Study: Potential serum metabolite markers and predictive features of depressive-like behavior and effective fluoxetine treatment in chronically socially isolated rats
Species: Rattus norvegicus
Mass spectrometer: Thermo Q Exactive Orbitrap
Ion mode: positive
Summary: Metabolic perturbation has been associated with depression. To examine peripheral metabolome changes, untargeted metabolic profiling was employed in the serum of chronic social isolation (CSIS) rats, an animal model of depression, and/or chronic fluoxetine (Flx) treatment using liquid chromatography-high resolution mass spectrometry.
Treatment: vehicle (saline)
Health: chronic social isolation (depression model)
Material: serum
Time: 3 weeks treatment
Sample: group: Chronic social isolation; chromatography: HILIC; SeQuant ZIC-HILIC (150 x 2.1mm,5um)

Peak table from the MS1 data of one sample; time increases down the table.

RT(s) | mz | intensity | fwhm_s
293 | 80.0367 | 2.0e4 | 37
293 | 224.0111 | 1.7e4 | 50
296 | 102.0660 | 8.5e5 | 17
296 | 400.1147 | 6.0e5 | 67
296 | 346.2579 | 7.9e4 | 13
296 | 176.1642 | 6.7e4 | 13
296 | 125.1071 | 6.4e4 | 30
296 | 200.2004 | 4.1e4 | 13
296 | 265.1104 | 3.5e4 | 23
296 | 377.2074 | 3.4e4 | 23
296 | 252.1951 | 3.0e4 | 40
296 | 155.1176 | 2.7e4 | 60
296 | 256.1750 | 1.9e4 | 46
296 | 196.0964 | 1.8e4 | 27
299 | 144.1380 | 1.6e6 | 17
299 | 219.1738 | 1.1e6 | 17
299 | 334.2942 | 8.4e5 | 17
299 | 225.1229 | 3.0e5 | 20
299 | 199.0209 | 1.6e5 | 20
299 | 170.1172 | 1.5e5 | 60
299 | 585.2696 | 1.2e5 | 17
299 | 340.2505 | 1.1e5 | 17
299 | 243.1333 | 1.0e5 | 20
299 | 280.1534 | 1.0e5 | 17
299 | 378.3204 | 8.6e4 | 17
299 | 301.1386 | 6.6e4 | 23
299 | 233.0739 | 5.6e4 | 13
299 | 279.0970 | 4.0e4 | 20
299 | 423.2738 | 3.7e4 | 27
299 | 274.0221 | 3.6e4 | 17
299 | 147.0914 | 2.2e4 | 36
299 | 531.3084 | 2.1e4 | 23
299 | 134.0710 | 2.0e4 | 33
299 | 208.0966 | 2.0e4 | 26
299 | 173.0782 | 1.9e4 | 33
299 | 175.1309 | 1.9e4 | 87
299 | 447.3819 | 1.8e4 | 50
299 | 178.0858 | 1.7e4 | 67
299 | 184.1328 | 1.7e4 | 27
303 | 177.0390 | 7.3e5 | 23
303 | 194.0656 | 6.6e5 | 20
303 | 342.3357 | 2.8e5 | 30
303 | 291.0484 | 2.1e5 | 20
303 | 129.0180 | 1.5e5 | 23
303 | 366.3357 | 1.4e5 | 30
303 | 564.0636 | 1.1e5 | 13
303 | 250.0374 | 9.3e4 | 23
303 | 141.0180 | 7.0e4 | 23
303 | 95.0126 | 5.7e4 | 17
303 | 296.0037 | 4.3e4 | 20
303 | 113.0231 | 4.3e4 | 17
303 | 111.0074 | 3.2e4 | 17
303 | 316.2837 | 2.8e4 | 20
303 | 300.9593 | 2.7e4 | 17
303 | 206.0729 | 2.4e4 | 113
303 | 304.2989 | 2.3e4 | 30
303 | 569.0182 | 2.2e4 | 13
303 | 614.4232 | 2.0e4 | 17
306 | 204.1379 | 4.6e5 | 13
306 | 325.0844 | 3.9e5 | 20
306 | 235.0893 | 1.1e5 | 20
306 | 173.0957 | 1.0e5 | 13
306 | 283.1103 | 9.2e4 | 13
306 | 180.1380 | 5.1e4 | 33
306 | 572.3413 | 4.7e4 | 23
306 | 458.2008 | 4.6e4 | 23
306 | 81.0471 | 4.1e4 | 50
306 | 145.1010 | 2.7e4 | 13
306 | 156.1017 | 1.7e4 | 23
306 | 172.1328 | 1.7e4 | 36
309 | 144.9819 | 1.5e6 | 70
309 | 150.0547 | 7.9e5 | 77
309 | 88.0391 | 5.7e5 | 43
309 | 74.0963 | 5.4e5 | 60
309 | 174.1849 | 2.4e5 | 13
309 | 231.0971 | 1.3e5 | 17
309 | 252.1717 | 1.3e5 | 13
309 | 156.1380 | 9.9e4 | 20
309 | 537.1332 | 9.8e4 | 13
309 | 115.0500 | 8.8e4 | 17
309 | 228.1954 | 8.8e4 | 43
309 | 347.0663 | 8.4e4 | 23
309 | 180.1016 | 8.3e4 | 36
309 | 450.3776 | 7.4e4 | 26
309 | 390.3356 | 6.9e4 | 36
309 | 124.0755 | 5.1e4 | 43
309 | 100.0392 | 4.9e4 | 93
309 | 170.0809 | 4.4e4 | 30
309 | 412.1624 | 4.3e4 | 20
309 | 149.1071 | 4.0e4 | 30
309 | 319.1379 | 3.9e4 | 26
309 | 332.2787 | 3.7e4 | 23
309 | 278.0935 | 3.3e4 | 40
309 | 211.1074 | 3.1e4 | 50
309 | 208.0712 | 2.8e4 | 20
309 | 158.1538 | 2.7e4 | 46
309 | 166.1223 | 1.9e4 | 27
309 | 226.1642 | 1.8e4 | 36
309 | 277.2003 | 1.7e4 | 40
313 | 247.1283 | 1.1e6 | 20
